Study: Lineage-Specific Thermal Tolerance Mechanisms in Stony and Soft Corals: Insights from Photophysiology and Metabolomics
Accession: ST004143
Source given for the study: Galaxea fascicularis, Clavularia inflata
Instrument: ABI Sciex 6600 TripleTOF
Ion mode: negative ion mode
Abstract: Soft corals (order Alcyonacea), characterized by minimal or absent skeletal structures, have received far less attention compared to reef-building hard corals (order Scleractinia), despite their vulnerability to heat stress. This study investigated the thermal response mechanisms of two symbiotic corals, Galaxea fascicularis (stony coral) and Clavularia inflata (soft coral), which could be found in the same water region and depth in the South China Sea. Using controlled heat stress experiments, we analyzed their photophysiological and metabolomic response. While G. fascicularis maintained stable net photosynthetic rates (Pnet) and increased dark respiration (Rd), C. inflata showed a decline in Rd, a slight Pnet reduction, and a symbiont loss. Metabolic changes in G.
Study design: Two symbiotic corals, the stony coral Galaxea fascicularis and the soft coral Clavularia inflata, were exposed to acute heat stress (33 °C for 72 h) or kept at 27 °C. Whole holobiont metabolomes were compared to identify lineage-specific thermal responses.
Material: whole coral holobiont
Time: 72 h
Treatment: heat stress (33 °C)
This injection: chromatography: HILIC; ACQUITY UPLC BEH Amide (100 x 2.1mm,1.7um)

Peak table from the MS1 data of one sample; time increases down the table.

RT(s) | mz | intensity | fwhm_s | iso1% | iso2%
531 | 272.883 | 3.8e6 | 100 | - | -
531 | 108.020 | 1.5e6 | 5 | 9 | -
532 | 116.929 | 9.9e6 | 24 | - | -
532 | 115.051 | 2.1e6 | 11 | - | -
532 | 100.004 | 1.8e6 | 4 | - | -
533 | 96.970 | 1.8e6 | 10 | - | -
533 | 273.883 | 7.7e5 | 76 | - | -
533 | 91.030 | 3.5e6 | 7 | - | -
534 | 98.025 | 2.1e6 | 12 | - | -
534 | 122.036 | 7.8e5 | 5 | - | -
535 | 87.020 | 3.0e6 | 8 | - | -
535 | 82.030 | 1.9e6 | 9 | - | -
535 | 112.999 | 1.3e6 | 7 | - | -
535 | 338.893 | 1.9e6 | 66 | - | -
537 | 82.041 | 4.5e6 | 14 | - | -
537 | 87.020 | 2.9e6 | 3 | - | -
537 | 108.020 | 1.6e6 | 9 | - | -
537 | 124.052 | 1.3e6 | 18 | - | -
537 | 78.959 | 1.2e6 | 5 | - | -
539 | 100.004 | 1.8e6 | 9 | - | -
539 | 112.015 | 2.5e6 | 9 | 5 | -
539 | 115.051 | 2.0e6 | 11 | - | -
540 | 91.030 | 3.5e6 | 5 | - | -
540 | 87.020 | 2.9e6 | 5 | - | -
540 | 122.036 | 8.9e5 | 9 | - | -
541 | 78.959 | 1.1e6 | 5 | - | -
541 | 79.030 | 1.5e6 | 8 | - | -
543 | 108.020 | 1.5e6 | 4 | - | -
544 | 96.970 | 1.5e6 | 7 | - | -
545 | 82.041 | 4.5e6 | 3 | - | -
545 | 87.020 | 2.8e6 | 3 | - | -
545 | 78.959 | 1.1e6 | 11 | - | -
546 | 116.929 | 8.3e6 | 12 | - | -
546 | 108.020 | 1.4e6 | 9 | - | -
546 | 112.999 | 1.3e6 | 19 | - | -
546 | 124.052 | 1.3e6 | 15 | - | -
547 | 99.020 | 8.0e6 | 7 | - | -
547 | 100.004 | 1.8e6 | 11 | - | -
547 | 116.025 | 1.6e6 | 40 | - | -
547 | 109.041 | 1.4e6 | 11 | - | -
549 | 112.015 | 2.5e6 | 5 | - | -
549 | 82.030 | 1.9e6 | 11 | - | -
549 | 94.981 | 1.2e6 | 58 | - | -
550 | 96.970 | 1.6e6 | 5 | - | -
550 | 114.020 | 1.5e6 | 23 | - | -
550 | 85.006 | 8.8e5 | 3 | - | -
551 | 98.025 | 1.9e6 | 4 | - | -
551 | 79.030 | 1.5e6 | 7 | - | -
551 | 99.020 | 7.7e6 | 7 | - | -
551 | 87.020 | 3.1e6 | 9 | - | -
551 | 112.015 | 2.5e6 | 6 | - | -
551 | 115.051 | 2.2e6 | 11 | - | -
551 | 122.036 | 8.1e5 | 4 | - | -
552 | 114.020 | 1.4e6 | 17 | - | -
553 | 113.036 | 1.5e6 | 13 | 8 | -
553 | 201.021 | 5.0e5 | 7 | - | -
554 | 82.030 | 1.7e6 | 3 | - | -
555 | 91.030 | 3.3e6 | 9 | - | -
557 | 98.025 | 1.9e6 | 7 | - | -
557 | 100.004 | 1.8e6 | 2 | - | -
557 | 116.929 | 7.2e6 | 5 | - | -
558 | 87.020 | 3.0e6 | 5 | - | -
558 | 112.015 | 2.6e6 | 4 | - | -
559 | 79.030 | 1.6e6 | 9 | - | -
559 | 75.009 | 2.4e6 | 10 | - | -
559 | 113.036 | 1.4e6 | 6 | - | -
560 | 98.025 | 1.8e6 | 3 | - | -
561 | 116.929 | 7.4e6 | 6 | - | -
561 | 99.020 | 7.6e6 | 7 | - | -
562 | 108.020 | 1.5e6 | 14 | - | -
563 | 87.020 | 2.9e6 | 5 | - | -
563 | 124.052 | 1.5e6 | 14 | - | -
563 | 202.026 | 3.2e6 | 173 | - | -
563 | 75.009 | 2.5e6 | 7 | - | -
563 | 85.006 | 5.4e5 | 5 | - | -
564 | 82.030 | 1.9e6 | 8 | - | -
564 | 126.970 | 1.1e6 | 32 | - | -
564 | 258.927 | 7.2e5 | 66 | - | -
565 | 112.015 | 2.4e6 | 4 | - | -
565 | 113.036 | 1.6e6 | 9 | - | -
566 | 201.021 | 5.1e5 | 5 | - | -
567 | 115.051 | 2.3e6 | 12 | - | -
567 | 122.036 | 8.6e5 | 25 | - | -
568 | 116.929 | 8.3e6 | 5 | - | -
568 | 72.009 | 7.6e5 | 197 | - | -
569 | 99.020 | 7.8e6 | 5 | - | -
569 | 98.025 | 2.1e6 | 13 | - | -
569 | 79.030 | 1.6e6 | 7 | - | -
569 | 112.999 | 1.3e6 | 9 | - | -
569 | 186.933 | 5.0e5 | 52 | - | -
569 | 75.009 | 2.5e6 | 4 | - | -
570 | 87.020 | 3.1e6 | 7 | - | -
571 | 112.999 | 1.2e6 | 5 | - | -
572 | 203.030 | 6.2e5 | 142 | - | -
573 | 99.020 | 7.6e6 | 7 | - | -
574 | 78.959 | 7.6e5 | 21 | - | -
575 | 112.015 | 2.5e6 | 9 | - | -
575 | 115.051 | 2.2e6 | 6 | - | -
575 | 82.030 | 2.0e6 | 14 | - | -
576 | 98.025 | 2.2e6 | 3 | - | -
576 | 100.004 | 2.1e6 | 18 | - | -
576 | 124.052 | 1.3e6 | 7 | 11 | -
576 | 350.860 | 5.7e5 | 69 | - | -
577 | 75.009 | 2.3e6 | 9 | - | -
577 | 113.036 | 1.5e6 | 16 | - | -
577 | 89.024 | 7.5e5 | 109 | - | -
580 | 203.023 | 3.9e6 | 175 | - | -
580 | 87.020 | 3.1e6 | 13 | - | -
580 | 115.051 | 1.9e6 | 3 | - | -
580 | 121.030 | 8.7e5 | 143 | - | -
581 | 135.945 | 2.4e6 | 62 | - | -
581 | 75.009 | 2.4e6 | 3 | - | -
581 | 112.999 | 1.3e6 | 13 | - | -
581 | 137.941 | 9.8e5 | 62 | - | -
582 | 184.938 | 1.1e6 | 66 | - | -
582 | 85.006 | 8.8e5 | 5 | - | -
583 | 116.929 | 7.7e6 | 9 | - | -
583 | 99.020 | 7.4e6 | 3 | - | -
583 | 91.030 | 3.5e6 | 25 | - | -
583 | 98.025 | 2.2e6 | 11 | - | -
583 | 114.020 | 1.4e6 | 16 | - | -
584 | 108.020 | 1.5e6 | 17 | - | -
585 | 112.015 | 2.7e6 | 11 | - | -
585 | 75.009 | 2.4e6 | 8 | - | -
585 | 87.020 | 3.3e6 | 3 | - | -
586 | 114.020 | 1.3e6 | 3 | - | -
586 | 127.948 | 5.2e5 | 97 | - | -
587 | 99.020 | 7.4e6 | 3 | - | -
587 | 119.036 | 8.9e5 | 56 | - | -
588 | 164.035 | 8.8e5 | 102 | - | -
589 | 114.020 | 1.5e6 | 3 | - | -
589 | 122.036 | 9.5e5 | 5 | - | -
589 | 89.024 | 7.6e5 | 13 | - | -
589 | 141.017 | 4.4e6 | 68 | - | -
589 | 95.025 | 1.5e6 | 67 | - | -
589 | 124.052 | 1.5e6 | 9 | - | -
589 | 370.869 | 9.6e5 | 10 | - | -
589 | 227.006 | 7.1e5 | 91 | - | -
589 | 447.035 | 5.7e5 | 8 | - | -
590 | 166.984 | 3.8e6 | 13 | - | -
590 | 155.947 | 1.9e6 | 13 | 14 | -
590 | 109.041 | 1.9e6 | 40 | - | -
590 | 156.944 | 1.3e6 | 13 | - | -
591 | 292.892 | 4.0e6 | 12 | - | -
591 | 173.958 | 4.0e6 | 13 | 15 | -
591 | 113.036 | 1.9e6 | 5 | - | -
591 | 100.004 | 1.7e6 | 8 | - | -
591 | 233.924 | 1.6e6 | 12 | 13 | 10
591 | 310.902 | 1.2e6 | 11 | - | -
591 | 177.041 | 9.0e5 | 15 | - | -
591 | 304.928 | 8.3e5 | 11 | - | -
591 | 174.955 | 2.8e6 | 14 | - | -
591 | 234.922 | 1.3e6 | 12 | - | -
591 | 244.961 | 8.6e5 | 13 | - | -
591 | 286.911 | 7.0e5 | 13 | - | -
591 | 210.932 | 6.4e5 | 13 | - | -
592 | 294.888 | 5.7e5 | 13 | - | -
593 | 196.994 | 3.1e6 | 14 | - | -
593 | 98.025 | 2.5e6 | 9 | - | -
593 | 293.891 | 9.5e5 | 11 | - | -
593 | 112.015 | 3.1e6 | 7 | - | -
593 | 94.981 | 1.7e6 | 3 | - | -
593 | 124.052 | 1.7e6 | 5 | - | -
593 | 256.961 | 7.7e5 | 13 | - | -
594 | 115.051 | 2.5e6 | 13 | - | -
594 | 90.010 | 1.3e6 | 9 | - | -
594 | 178.984 | 6.1e5 | 15 | - | -
595 | 82.041 | 5.0e6 | 52 | - | -
595 | 82.030 | 2.9e6 | 13 | - | -
595 | 73.041 | 8.4e5 | 249 | - | -
595 | 126.970 | 6.1e6 | 8 | - | -
595 | 106.041 | 6.1e6 | 12 | - | -
595 | 79.030 | 5.0e6 | 7 | - | -
595 | 93.009 | 3.9e6 | 3 | - | -
595 | 208.935 | 1.3e6 | 14 | - | -
596 | 118.005 | 1.6e6 | 9 | - | -
597 | 95.025 | 1.9e6 | 5 | - | -
597 | 276.943 | 4.9e5 | 19 | - | -
599 | 86.000 | 2.9e6 | 3 | - | -
599 | 246.981 | 6.1e5 | 13 | - | -
599 | 106.041 | 7.6e6 | 4 | - | -
599 | 93.009 | 5.0e6 | 4 | - | -
599 | 98.025 | 2.9e6 | 6 | - | -
599 | 109.041 | 2.1e6 | 7 | - | -
599 | 90.010 | 1.8e6 | 7 | - | -
599 | 105.046 | 1.8e6 | 8 | - | -
599 | 254.961 | 5.5e5 | 19 | - | -
600 | 118.005 | 1.8e6 | 5 | - | -
600 | 89.014 | 1.5e6 | 8 | - | -
600 | 106.005 | 1.1e6 | 12 | - | -
601 | 109.004 | 2.2e6 | 15 | - | -
602 | 74.025 | 1.2e6 | 67 | - | -
602 | 313.931 | 7.5e5 | 13 | - | -
603 | 112.015 | 3.3e6 | 31 | - | -
603 | 95.025 | 2.3e6 | 9 | 7 | -
604 | 79.030 | 9.7e6 | 9 | - | -
604 | 106.041 | 8.4e6 | 5 | - | -
604 | 135.020 | 8.1e6 | 10 | - | -
604 | 93.009 | 5.5e6 | 5 | - | -
605 | 98.025 | 3.0e6 | 4 | - | -
